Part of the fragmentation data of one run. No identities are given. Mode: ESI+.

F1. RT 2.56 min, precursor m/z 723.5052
mz & relative abundance (%) \\
307.1951 & 17 \\
321.2111 & 31 \\
339.2215 & 5 \\
381.2302 & 13 \\
393.2424 & 3 \\
441.2498 & 13 \\
529.2889 & 4 \\
539.3690 & 2 \\
540.3726 & 4 \\
603.4662 & 38 \\
663.4835 & 100 \\
664.3699 & 4 \\
664.4783 & 3 \\
723.5137 & 7 \\

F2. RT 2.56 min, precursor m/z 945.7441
mz & relative abundance (%) \\
307.1905 & 10 \\
321.2108 & 18 \\
339.2254 & 5 \\
381.2297 & 5 \\
603.4680 & 36 \\
613.2472 & 4 \\
663.4890 & 100 \\
663.5353 & 6 \\
675.5079 & 2 \\
824.4880 & 2 \\
885.7223 & 7 \\
945.7347 & 12 \\

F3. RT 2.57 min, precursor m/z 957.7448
mz & relative abundance (%) \\
319.1918 & 6 \\
393.2398 & 3 \\
626.4534 & 6 \\
627.4554 & 4 \\
674.4816 & 4 \\
675.4844 & 100 \\
897.4711 & 6 \\
897.5921 & 8 \\
954.6247 & 2 \\

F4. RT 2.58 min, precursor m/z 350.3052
mz & relative abundance (%) \\
57.0719 & 1 \\
67.0540 & 1 \\
71.0879 & 1 \\
95.0868 & 1 \\
113.0595 & 2 \\
121.0995 & 1 \\
131.0890 & 1 \\
135.1148 & 1 \\
137.1306 & 1 \\
156.1088 & 1 \\
205.1927 & 1 \\
239.2364 & 1 \\
240.2438 & 1 \\
241.2456 & 2 \\
259.2614 & 1 \\
263.2101 & 1 \\
309.2059 & 1 \\
313.2713 & 2 \\
314.2627 & 1 \\
315.2786 & 22 \\
333.2917 & 18 \\
350.3043 & 100 \\

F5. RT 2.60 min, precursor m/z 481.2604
mz & relative abundance (%) \\
104.1174 & 1 \\
181.9613 & 1 \\
193.9868 & 2 \\
195.0369 & 4 \\
207.8045 & 1 \\
223.0557 & 3 \\
224.0623 & 7 \\
281.0475 & 3 \\
300.0623 & 3 \\
371.1153 & 2 \\
481.2606 & 100 \\

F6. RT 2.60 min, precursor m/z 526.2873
mz & relative abundance (%) \\
71.0752 & 1 \\
104.1061 & 8 \\
105.1080 & 8 \\
117.0095 & 2 \\
124.9974 & 2 \\
133.0865 & 6 \\
135.1320 & 2 \\
167.9768 & 4 \\
184.0734 & 22 \\
185.0736 & 10 \\
185.9890 & 2 \\
186.0795 & 10 \\
195.0328 & 16 \\
196.0393 & 8 \\
310.3063 & 3 \\
327.1957 & 18 \\
465.2334 & 63 \\
508.3680 & 20 \\
509.3209 & 3 \\
526.2884 & 100 \\

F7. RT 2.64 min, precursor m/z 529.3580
mz & relative abundance (%) \\
81.0466 & 1 \\
122.0711 & 36 \\
126.0356 & 2 \\
335.2173 & 2 \\
335.2392 & 1 \\
408.2940 & 35 \\
469.2033 & 2 \\
529.3531 & 100 \\

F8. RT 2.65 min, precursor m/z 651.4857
mz & relative abundance (%) \\
184.0727 & 9 \\
185.0748 & 1 \\
295.1979 & 16 \\
313.2083 & 3 \\
321.2115 & 12 \\
339.2180 & 3 \\
369.2302 & 4 \\
369.2602 & 1 \\
387.2355 & 1 \\
465.2253 & 1 \\
591.2286 & 1 \\
591.4641 & 1 \\
649.3594 & 1 \\
649.4047 & 2 \\
651.4843 & 100 \\

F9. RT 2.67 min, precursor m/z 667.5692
mz & relative abundance (%) \\
316.3276 & 3 \\
336.1844 & 4 \\
337.2919 & 100 \\
658.9741 & 2 \\
659.2780 & 3 \\
667.5740 & 13 \\

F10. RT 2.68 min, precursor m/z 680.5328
mz & relative abundance (%) \\
184.0724 & 23 \\
231.1434 & 3 \\
239.2372 & 16 \\
240.2382 & 6 \\
241.2430 & 3 \\
257.2460 & 3 \\
313.2747 & 87 \\
314.2774 & 43 \\
315.2788 & 29 \\
331.2845 & 100 \\
332.2882 & 53 \\
333.2908 & 36 \\
348.3117 & 33 \\
349.3144 & 16 \\
350.2588 & 27 \\
350.3061 & 67 \\
515.3978 & 21 \\
678.2432 & 4 \\
680.5375 & 6 \\

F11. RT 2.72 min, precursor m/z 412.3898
mz & relative abundance (%) \\
58.8913 & 2 \\
59.0625 & 61 \\
100.1145 & 13 \\
100.1235 & 2 \\
149.0244 & 2 \\
151.0245 & 2 \\
217.0174 & 53 \\
218.0220 & 45 \\
218.1765 & 3 \\
232.9799 & 4 \\
270.2852 & 3 \\
293.0045 & 7 \\
316.3181 & 16 \\
352.0417 & 4 \\
353.2671 & 27 \\
371.1614 & 3 \\
371.2158 & 7 \\
394.2982 & 8 \\
412.3885 & 100 \\

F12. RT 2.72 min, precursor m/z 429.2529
mz & relative abundance (%) \\
295.1938 & 100 \\
309.2105 & 15 \\
313.2039 & 22 \\
369.2357 & 17 \\
371.0583 & 4 \\
387.2343 & 2 \\
429.2526 & 95 \\

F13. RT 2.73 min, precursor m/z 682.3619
mz & relative abundance (%) \\
184.0706 & 1 \\
313.2680 & 1 \\
339.2917 & 1 \\
350.7698 & 1 \\
525.1758 & 4 \\
541.3793 & 1 \\
581.2437 & 14 \\
637.3008 & 24 \\
682.3665 & 100 \\

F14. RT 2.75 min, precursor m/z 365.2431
mz & relative abundance (%) \\
59.0633 & 11 \\
156.9757 & 10 \\
157.1005 & 14 \\
159.1160 & 7 \\
161.1309 & 13 \\
167.0360 & 8 \\
170.9957 & 19 \\
171.1486 & 8 \\
173.1236 & 8 \\
185.0083 & 14 \\
195.0324 & 35 \\
211.0265 & 15 \\
217.1991 & 11 \\
255.2072 & 12 \\
267.2209 & 12 \\
305.2248 & 14 \\
307.2769 & 13 \\
324.1855 & 7 \\
330.2478 & 23 \\
347.2259 & 100 \\
347.3107 & 31 \\
348.2889 & 13 \\

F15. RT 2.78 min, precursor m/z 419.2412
mz & relative abundance (%) \\
71.0861 & 3 \\
91.0554 & 4 \\
115.0543 & 5 \\
117.0710 & 29 \\
127.1464 & 3 \\
133.0984 & 4 \\
149.0243 & 21 \\
161.1314 & 5 \\
193.0987 & 3 \\
214.1685 & 5 \\
221.1313 & 4 \\
256.2181 & 4 \\
272.2112 & 6 \\
275.1646 & 4 \\
297.1735 & 5 \\
345.2139 & 6 \\
359.2255 & 100 \\
366.3252 & 16 \\
383.3322 & 15 \\
384.3351 & 68 \\
402.2744 & 4 \\
402.3434 & 18 \\

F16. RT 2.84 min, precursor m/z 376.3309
mz & relative abundance (%) \\
69.0713 & 3 \\
81.0715 & 3 \\
95.0866 & 3 \\
97.1014 & 3 \\
121.1020 & 5 \\
122.1056 & 4 \\
135.1164 & 6 \\
136.1203 & 6 \\
150.1378 & 3 \\
247.2405 & 9 \\
248.2455 & 7 \\
249.2483 & 15 \\
265.2513 & 13 \\
266.2558 & 17 \\
267.2603 & 44 \\
284.2679 & 4 \\
285.2705 & 7 \\
339.2892 & 7 \\
340.2920 & 3 \\
341.2966 & 100 \\
358.3052 & 3 \\
359.3073 & 77 \\

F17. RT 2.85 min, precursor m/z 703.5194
mz & relative abundance (%) \\
184.0712 & 3 \\
321.2101 & 15 \\
339.2206 & 2 \\
347.2241 & 27 \\
365.2383 & 4 \\
377.2224 & 1 \\
395.2469 & 5 \\
446.1344 & 1 \\
703.5175 & 100 \\

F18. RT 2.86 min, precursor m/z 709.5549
mz & relative abundance (%) \\
353.2426 & 80 \\
353.2655 & 75 \\
353.3029 & 3 \\
379.2810 & 100 \\
515.2350 & 2 \\
709.5490 & 30 \\

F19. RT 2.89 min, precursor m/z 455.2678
mz & relative abundance (%) \\
321.2111 & 100 \\
335.2293 & 3 \\
339.2220 & 13 \\
395.2468 & 22 \\
455.2694 & 61 \\

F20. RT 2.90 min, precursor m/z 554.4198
mz & relative abundance (%) \\
112.0291 & 5 \\
131.0047 & 4 \\
135.1167 & 5 \\
207.0325 & 5 \\
223.0555 & 17 \\
244.1503 & 13 \\
266.9974 & 3 \\
281.0477 & 8 \\
321.2123 & 32 \\
339.2089 & 5 \\
339.2851 & 4 \\
355.0703 & 28 \\
371.0991 & 24 \\
376.2739 & 100 \\
395.2487 & 3 \\
420.1585 & 5 \\
445.1246 & 3 \\
494.2316 & 4 \\
537.4052 & 2 \\
554.4205 & 59 \\

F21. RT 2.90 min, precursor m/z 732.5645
mz & relative abundance (%) \\
184.0740 & 6 \\
244.1509 & 6 \\
247.2420 & 10 \\
248.2461 & 8 \\
265.2534 & 31 \\
266.2552 & 22 \\
267.2600 & 11 \\
283.2644 & 5 \\
284.2674 & 6 \\
321.2111 & 4 \\
339.2891 & 50 \\
340.2923 & 48 \\
341.2967 & 30 \\
357.3003 & 100 \\
358.3042 & 95 \\
359.3062 & 66 \\
374.3263 & 46 \\
375.3287 & 46 \\
376.2757 & 53 \\
376.3255 & 61 \\
554.4199 & 42 \\
732.5576 & 29 \\

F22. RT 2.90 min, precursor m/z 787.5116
mz & relative abundance (%) \\
184.0730 & 1 \\
321.2085 & 26 \\
339.2200 & 3 \\
395.2469 & 21 \\
413.2750 & 1 \\
429.2914 & 1 \\
431.2236 & 25 \\
431.2895 & 1 \\
431.3100 & 1 \\
449.2283 & 1 \\
659.4941 & 14 \\
677.5027 & 6 \\
714.4645 & 2 \\
725.4883 & 2 \\
725.5095 & 1 \\
727.5255 & 2 \\
751.5371 & 9 \\
787.5120 & 100 \\

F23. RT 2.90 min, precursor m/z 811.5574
mz & relative abundance (%) \\
321.2111 & 38 \\
339.2227 & 6 \\
345.2082 & 3 \\
395.2458 & 35 \\
419.2482 & 3 \\
455.2259 & 4 \\
455.2686 & 100 \\
659.4926 & 12 \\
677.5044 & 4 \\
751.5376 & 17 \\
811.5562 & 92 \\

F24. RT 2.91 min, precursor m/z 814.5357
mz & relative abundance (%) \\
321.2112 & 24 \\
339.2226 & 4 \\
395.2492 & 12 \\
458.2434 & 86 \\
655.4992 & 2 \\
752.5408 & 2 \\
754.5342 & 5 \\
796.5223 & 3 \\
814.5342 & 100 \\

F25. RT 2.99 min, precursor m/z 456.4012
mz & relative abundance (%) \\
83.0865 & 2 \\
100.1128 & 39 \\
321.2095 & 30 \\
322.2142 & 100 \\
336.2294 & 6 \\
339.2220 & 3 \\
340.2244 & 14 \\
395.2466 & 2 \\
396.2507 & 28 \\
456.4055 & 11 \\

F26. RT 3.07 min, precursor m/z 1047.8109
mz & relative abundance (%) \\
217.0153 & 3 \\
321.2105 & 4 \\
379.2863 & 4 \\
395.2471 & 2 \\
497.2888 & 6 \\
605.2361 & 3 \\
659.4691 & 2 \\
690.2167 & 2 \\
690.2557 & 3 \\
691.3188 & 13 \\
691.3712 & 3 \\
691.4584 & 3 \\
691.5171 & 100 \\
701.4973 & 2 \\
703.5175 & 5 \\
713.5157 & 7 \\
751.5178 & 3 \\
751.5505 & 6 \\
987.5437 & 3 \\
987.7344 & 3 \\
1044.4764 & 4 \\
1047.8077 & 99 \\

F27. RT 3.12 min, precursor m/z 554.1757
mz & relative abundance (%) \\
73.0496 & 3 \\
207.0320 & 9 \\
223.0642 & 26 \\
267.0003 & 18 \\
281.0516 & 19 \\
285.0103 & 2 \\
297.0826 & 5 \\
299.0722 & 4 \\
341.0217 & 4 \\
355.0710 & 77 \\
371.1007 & 100 \\
445.1162 & 4 \\
519.1442 & 6 \\
537.1515 & 7 \\
554.1786 & 17 \\

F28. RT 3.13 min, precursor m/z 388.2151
mz & relative abundance (%) \\
101.0610 & 1 \\
111.0437 & 3 \\
129.0516 & 3 \\
129.0674 & 1 \\
133.0847 & 2 \\
147.0629 & 1 \\
194.0900 & 1 \\
259.1807 & 1 \\
259.1966 & 1 \\
260.0676 & 1 \\
279.2651 & 2 \\
290.1080 & 2 \\
296.3213 & 2 \\
312.1711 & 2 \\
328.0849 & 5 \\
355.0717 & 1 \\
371.1070 & 1 \\
371.2265 & 13 \\
371.2402 & 4 \\
371.2932 & 2 \\
371.3191 & 3 \\
388.2145 & 100 \\

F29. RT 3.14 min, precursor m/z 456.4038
mz & relative abundance (%) \\
83.0838 & 12 \\
100.1118 & 100 \\
100.1369 & 6 \\
151.0444 & 6 \\
316.9037 & 8 \\
322.2159 & 37 \\
336.2322 & 9 \\
344.9407 & 15 \\
421.3456 & 15 \\
439.2466 & 3 \\
456.4050 & 90 \\

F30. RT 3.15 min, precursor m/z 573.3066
mz & relative abundance (%) \\
116.9703 & 4 \\
195.0362 & 16 \\
217.0174 & 80 \\
235.0275 & 2 \\
238.9979 & 27 \\
270.2804 & 4 \\
271.2795 & 3 \\
271.2919 & 2 \\
373.2380 & 10 \\
379.2583 & 100 \\
455.2343 & 3 \\
513.2644 & 17 \\

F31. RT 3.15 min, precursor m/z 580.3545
mz & relative abundance (%) \\
116.9684 & 13 \\
134.9770 & 4 \\
184.0765 & 3 \\
195.0352 & 100 \\
439.3493 & 8 \\
520.2727 & 5 \\
522.3569 & 7 \\
527.3557 & 2 \\
545.2562 & 2 \\
545.2925 & 2 \\
545.3254 & 2 \\
563.3819 & 2 \\
580.3584 & 54 \\

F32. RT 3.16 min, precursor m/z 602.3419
mz & relative abundance (%) \\
104.1067 & 6 \\
136.0862 & 6 \\
184.0717 & 86 \\
217.0187 & 40 \\
221.1719 & 34 \\
250.1774 & 38 \\
266.1724 & 10 \\
329.1555 & 9 \\
362.3026 & 26 \\
379.2849 & 6 \\
406.2889 & 15 \\
408.3085 & 100 \\
434.7458 & 16 \\
476.3101 & 8 \\
477.0172 & 6 \\
482.2176 & 17 \\
542.2236 & 11 \\
542.3370 & 7 \\
584.2473 & 7 \\
584.4201 & 18 \\
585.3975 & 7 \\
602.3380 & 73 \\

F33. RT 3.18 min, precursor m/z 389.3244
mz & relative abundance (%) \\
116.9682 & 28 \\
134.9779 & 4 \\
195.0364 & 100 \\
329.2459 & 7 \\
371.0552 & 19 \\
389.3254 & 17 \\

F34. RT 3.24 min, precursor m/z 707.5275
mz & relative abundance (%) \\
184.0782 & 4 \\
253.2529 & 15 \\
254.2549 & 7 \\
271.2599 & 2 \\
327.2892 & 64 \\
328.2900 & 29 \\
345.3010 & 44 \\
346.3024 & 53 \\
351.3087 & 9 \\
360.4322 & 5 \\
362.3248 & 26 \\
363.2538 & 3 \\
363.2942 & 7 \\
363.3280 & 49 \\
373.2373 & 100 \\
373.2856 & 5 \\
391.2536 & 3 \\
707.5311 & 99 \\

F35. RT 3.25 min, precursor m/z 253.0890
mz & relative abundance (%) \\
59.0627 & 38 \\
88.9377 & 3 \\
114.9521 & 3 \\
116.9676 & 76 \\
134.9782 & 5 \\
152.9880 & 2 \\
195.0366 & 100 \\
253.0912 & 8 \\

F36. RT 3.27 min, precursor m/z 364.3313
mz & relative abundance (%) \\
57.0717 & 4 \\
85.1026 & 2 \\
95.0897 & 4 \\
97.0923 & 4 \\
109.1009 & 4 \\
121.0309 & 4 \\
124.1189 & 2 \\
170.1347 & 3 \\
237.2607 & 3 \\
253.2569 & 10 \\
254.2608 & 7 \\
255.2601 & 20 \\
323.2262 & 40 \\
327.2846 & 16 \\
328.2539 & 7 \\
328.2959 & 12 \\
329.2960 & 100 \\
341.2314 & 7 \\
347.3076 & 63 \\

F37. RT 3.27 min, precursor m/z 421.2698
mz & relative abundance (%) \\
55.0569 & 6 \\
59.0652 & 17 \\
146.9830 & 13 \\
149.0245 & 13 \\
195.0302 & 8 \\
227.0497 & 6 \\
241.9478 & 13 \\
257.0043 & 13 \\
298.0221 & 14 \\
300.9995 & 14 \\
313.0023 & 14 \\
313.9956 & 29 \\
323.2181 & 10 \\
326.0443 & 39 \\
338.2126 & 15 \\
339.2017 & 35 \\
347.2278 & 10 \\
358.3008 & 23 \\
358.3150 & 26 \\
361.2460 & 100 \\
403.0834 & 22 \\
403.3711 & 16 \\

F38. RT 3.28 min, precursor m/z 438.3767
mz & relative abundance (%) \\
59.0636 & 17 \\
89.0611 & 14 \\
113.0015 & 22 \\
125.0938 & 6 \\
133.0853 & 23 \\
133.0955 & 8 \\
143.1068 & 5 \\
147.1302 & 4 \\
149.0211 & 17 \\
159.1272 & 11 \\
169.0298 & 31 \\
239.1469 & 65 \\
244.2639 & 5 \\
261.1489 & 5 \\
356.2111 & 5 \\
367.3390 & 50 \\
385.3453 & 100 \\
403.2450 & 12 \\
403.3470 & 12 \\
420.3204 & 3 \\
421.2704 & 87 \\
421.3499 & 57 \\

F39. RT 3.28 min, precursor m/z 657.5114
mz & relative abundance (%) \\
373.2412 & 100 \\
379.2687 & 3 \\
391.2578 & 3 \\
453.7881 & 4 \\
657.5075 & 45 \\

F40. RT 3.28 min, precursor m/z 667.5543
mz & relative abundance (%) \\
309.2112 & 39 \\
323.2261 & 98 \\
327.2169 & 10 \\
341.2362 & 29 \\
383.2441 & 9 \\
383.2704 & 6 \\
401.2579 & 3 \\
607.4980 & 100 \\
625.4942 & 5 \\
625.5191 & 6 \\

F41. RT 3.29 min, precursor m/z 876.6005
mz & relative abundance (%) \\
184.0730 & 10 \\
341.3096 & 1 \\
367.2809 & 1 \\
522.3455 & 2 \\
522.3640 & 1 \\
532.1838 & 1 \\
592.2593 & 1 \\
620.3965 & 1 \\
778.5424 & 1 \\
780.4524 & 1 \\
817.4617 & 2 \\
817.5006 & 1 \\
818.5685 & 1 \\
822.5831 & 3 \\
840.5464 & 1 \\
840.5791 & 3 \\
858.4987 & 1 \\
858.5762 & 10 \\
876.5912 & 100 \\

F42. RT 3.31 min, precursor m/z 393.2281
mz & relative abundance (%) \\
59.0622 & 28 \\
71.0873 & 7 \\
100.1117 & 5 \\
115.0789 & 6 \\
149.0237 & 100 \\
150.0296 & 22 \\
167.0373 & 14 \\
181.1344 & 11 \\
195.0329 & 30 \\
217.0166 & 39 \\
290.2563 & 18 \\
352.3124 & 43 \\
376.2710 & 16 \\

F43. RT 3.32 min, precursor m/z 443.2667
mz & relative abundance (%) \\
309.2117 & 26 \\
323.2253 & 100 \\
324.2256 & 2 \\
327.2198 & 4 \\
327.2361 & 2 \\
341.2360 & 27 \\
383.2483 & 24 \\
425.3481 & 4 \\
443.2638 & 39 \\

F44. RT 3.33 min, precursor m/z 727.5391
mz & relative abundance (%) \\
309.2133 & 16 \\
323.2310 & 19 \\
327.2198 & 4 \\
341.2483 & 6 \\
357.1498 & 2 \\
367.2933 & 3 \\
383.2426 & 11 \\
383.2665 & 6 \\
383.3096 & 4 \\
401.2683 & 5 \\
441.9789 & 4 \\
442.9977 & 4 \\
443.2708 & 27 \\
544.4067 & 3 \\
607.4704 & 7 \\
607.4968 & 15 \\
667.5204 & 100 \\
668.5266 & 6 \\
727.5288 & 12 \\

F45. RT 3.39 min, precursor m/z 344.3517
mz & relative abundance (%) \\
88.0771 & 1 \\
89.0581 & 1 \\
91.0543 & 1 \\
95.0898 & 1 \\
102.0929 & 1 \\
131.0884 & 1 \\
133.0810 & 1 \\
134.0788 & 1 \\
152.0639 & 1 \\
199.1543 & 1 \\
215.0263 & 2 \\
233.0320 & 1 \\
233.0458 & 1 \\
251.0504 & 1 \\
256.2666 & 1 \\
302.2661 & 2 \\
309.1993 & 1 \\
326.3407 & 11 \\
327.0767 & 29 \\
327.2100 & 3 \\
327.2962 & 1 \\
344.3512 & 100 \\

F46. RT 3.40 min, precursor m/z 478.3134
mz & relative abundance (%) \\
88.0769 & 8 \\
100.1122 & 30 \\
107.9689 & 2 \\
116.9662 & 1 \\
193.0720 & 3 \\
195.0369 & 23 \\
358.2369 & 7 \\
478.3175 & 100 \\

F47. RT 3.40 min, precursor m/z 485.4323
mz & relative abundance (%) \\
59.0651 & 19 \\
83.0880 & 18 \\
100.1129 & 100 \\
217.0182 & 11 \\
225.2258 & 6 \\
226.2192 & 3 \\
244.2412 & 9 \\
291.1884 & 3 \\
305.2294 & 7 \\
324.2325 & 3 \\
354.2226 & 11 \\
364.2232 & 7 \\
365.1942 & 11 \\
365.2079 & 7 \\
365.2277 & 37 \\
398.3848 & 26 \\
422.2118 & 12 \\

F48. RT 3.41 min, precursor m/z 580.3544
mz & relative abundance (%) \\
116.9679 & 15 \\
195.0364 & 100 \\
253.1232 & 5 \\
405.3703 & 2 \\
450.3137 & 5 \\
489.2271 & 4 \\
520.2173 & 8 \\
522.3456 & 3 \\
562.3890 & 3 \\
563.3224 & 21 \\

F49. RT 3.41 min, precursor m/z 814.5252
mz & relative abundance (%) \\
184.0719 & 25 \\
299.2049 & 2 \\
339.2874 & 8 \\
515.3801 & 3 \\
529.4081 & 2 \\
631.4852 & 3 \\
637.4802 & 19 \\
646.4064 & 13 \\
655.4904 & 26 \\
673.4968 & 4 \\
728.5237 & 3 \\
735.4621 & 2 \\
760.4812 & 2 \\
778.5273 & 41 \\
796.5315 & 100 \\

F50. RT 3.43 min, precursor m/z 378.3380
mz & relative abundance (%) \\
99.0630 & 2 \\
100.1132 & 3 \\
201.0482 & 13 \\
217.1606 & 3 \\
256.9610 & 15 \\
257.9680 & 13 \\
257.9780 & 2 \\
279.0933 & 86 \\
281.0140 & 5 \\
284.9686 & 2 \\
304.2870 & 4 \\
343.3031 & 4 \\
361.3196 & 34 \\
378.3350 & 100 \\

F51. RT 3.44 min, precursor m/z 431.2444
mz & relative abundance (%) \\
116.9683 & 15 \\
134.9782 & 4 \\
195.0348 & 43 \\
237.0825 & 62 \\
349.2424 & 5 \\
371.2298 & 9 \\
431.2465 & 100 \\

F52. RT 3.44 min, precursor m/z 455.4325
mz & relative abundance (%) \\
59.0626 & 42 \\
100.1088 & 4 \\
232.9833 & 3 \\
261.1122 & 5 \\
321.2068 & 8 \\
335.2548 & 3 \\
335.2688 & 7 \\
339.2177 & 2 \\
349.2451 & 3 \\
353.2391 & 6 \\
354.2377 & 3 \\
354.2571 & 2 \\
356.2908 & 3 \\
395.2487 & 2 \\
395.2617 & 4 \\
395.3160 & 2 \\
397.3109 & 2 \\
397.3235 & 3 \\
397.3939 & 4 \\
414.2602 & 6 \\
414.3247 & 3 \\
455.4329 & 100 \\

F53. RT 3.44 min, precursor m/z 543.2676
mz & relative abundance (%) \\
59.0632 & 1 \\
146.8701 & 1 \\
148.8891 & 4 \\
195.0346 & 2 \\
217.0145 & 2 \\
232.9835 & 19 \\
250.9917 & 5 \\
336.3048 & 1 \\
349.2366 & 7 \\
367.2578 & 1 \\
413.3145 & 7 \\
439.2555 & 1 \\
483.1851 & 1 \\
501.1930 & 1 \\
525.3611 & 1 \\
526.1006 & 1 \\
543.2672 & 100 \\

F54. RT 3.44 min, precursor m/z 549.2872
mz & relative abundance (%) \\
195.0332 & 8 \\
217.0169 & 31 \\
217.0889 & 2 \\
238.9988 & 100 \\
293.0119 & 2 \\
349.2417 & 11 \\
355.2575 & 51 \\
447.2082 & 3 \\
489.2177 & 3 \\
489.2670 & 13 \\
549.2833 & 86 \\

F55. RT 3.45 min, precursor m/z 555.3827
mz & relative abundance (%) \\
95.0873 & 2 \\
224.0633 & 2 \\
259.2456 & 4 \\
277.2545 & 9 \\
348.2889 & 30 \\
355.0724 & 2 \\
356.0687 & 7 \\
371.1010 & 5 \\
372.1046 & 4 \\
407.3176 & 5 \\
425.3200 & 100 \\
434.2988 & 2 \\
435.2148 & 3 \\
497.2774 & 4 \\
537.3676 & 65 \\
555.3798 & 33 \\

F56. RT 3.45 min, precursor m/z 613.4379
mz & relative abundance (%) \\
59.0632 & 8 \\
195.0350 & 3 \\
348.2910 & 4 \\
419.3593 & 90 \\
425.3181 & 28 \\
458.0264 & 8 \\
488.0609 & 9 \\
511.2654 & 2 \\
537.3530 & 5 \\
537.3774 & 9 \\
553.2657 & 3 \\
553.2802 & 3 \\
555.3575 & 3 \\
555.3829 & 8 \\
577.3953 & 5 \\
611.4889 & 5 \\
613.4351 & 100 \\

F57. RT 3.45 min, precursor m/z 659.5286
mz & relative abundance (%) \\
349.2407 & 100 \\
367.2510 & 14 \\
650.9692 & 2 \\
659.5300 & 62 \\

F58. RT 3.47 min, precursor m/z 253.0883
mz & relative abundance (%) \\
59.0627 & 42 \\
88.9380 & 3 \\
116.9679 & 68 \\
134.9783 & 5 \\
152.9899 & 2 \\
195.0360 & 100 \\
253.0888 & 10 \\

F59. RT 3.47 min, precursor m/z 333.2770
mz & relative abundance (%) \\
91.0523 & 3 \\
119.0837 & 1 \\
139.1243 & 10 \\
149.0590 & 4 \\
150.0653 & 2 \\
186.1267 & 5 \\
195.0350 & 6 \\
224.0666 & 5 \\
237.0802 & 10 \\
271.2421 & 4 \\
272.9392 & 1 \\
316.1247 & 3 \\
333.2730 & 100 \\

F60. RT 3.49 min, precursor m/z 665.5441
mz & relative abundance (%) \\
195.0378 & 5 \\
349.2396 & 6 \\
355.2596 & 100 \\
356.2067 & 3 \\
471.3314 & 3 \\
545.2986 & 3 \\
550.4796 & 5 \\
550.4968 & 2 \\
656.9039 & 10 \\
665.5367 & 12 \\

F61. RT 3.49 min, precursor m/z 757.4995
mz & relative abundance (%) \\
184.0721 & 2 \\
184.0785 & 6 \\
185.0730 & 5 \\
373.2403 & 32 \\
387.2491 & 4 \\
387.2671 & 2 \\
399.2478 & 2 \\
399.2597 & 6 \\
401.2122 & 7 \\
446.9789 & 8 \\
447.1228 & 6 \\
447.2807 & 17 \\
574.4869 & 7 \\
598.4673 & 4 \\
697.2426 & 7 \\
697.5576 & 10 \\
739.4624 & 12 \\
739.4752 & 2 \\
739.4996 & 27 \\
757.4980 & 100 \\

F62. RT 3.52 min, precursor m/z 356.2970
mz & relative abundance (%) \\
55.0549 & 1 \\
59.0620 & 1 \\
75.0279 & 11 \\
75.0418 & 2 \\
83.0838 & 1 \\
92.0506 & 4 \\
95.0838 & 1 \\
100.1186 & 2 \\
107.0870 & 1 \\
121.0996 & 1 \\
135.1221 & 1 \\
227.1319 & 1 \\
266.9994 & 1 \\
308.2981 & 22 \\
321.3153 & 1 \\
339.2928 & 2 \\
339.3246 & 2 \\
339.3425 & 1 \\
356.2964 & 100 \\

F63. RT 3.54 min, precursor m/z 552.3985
mz & relative abundance (%) \\
104.1084 & 2 \\
116.9684 & 2 \\
184.0755 & 14 \\
195.0406 & 8 \\
358.3296 & 14 \\
411.3239 & 3 \\
411.3464 & 12 \\
430.2655 & 1 \\
431.2345 & 1 \\
432.2366 & 5 \\
432.2584 & 6 \\
459.0283 & 1 \\
492.3413 & 3 \\
534.4048 & 6 \\
552.3989 & 100 \\

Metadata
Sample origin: Homo sapiens
Method: positive mode QTOF
Strain: Huh-7
Material: cultured liver cells
Study: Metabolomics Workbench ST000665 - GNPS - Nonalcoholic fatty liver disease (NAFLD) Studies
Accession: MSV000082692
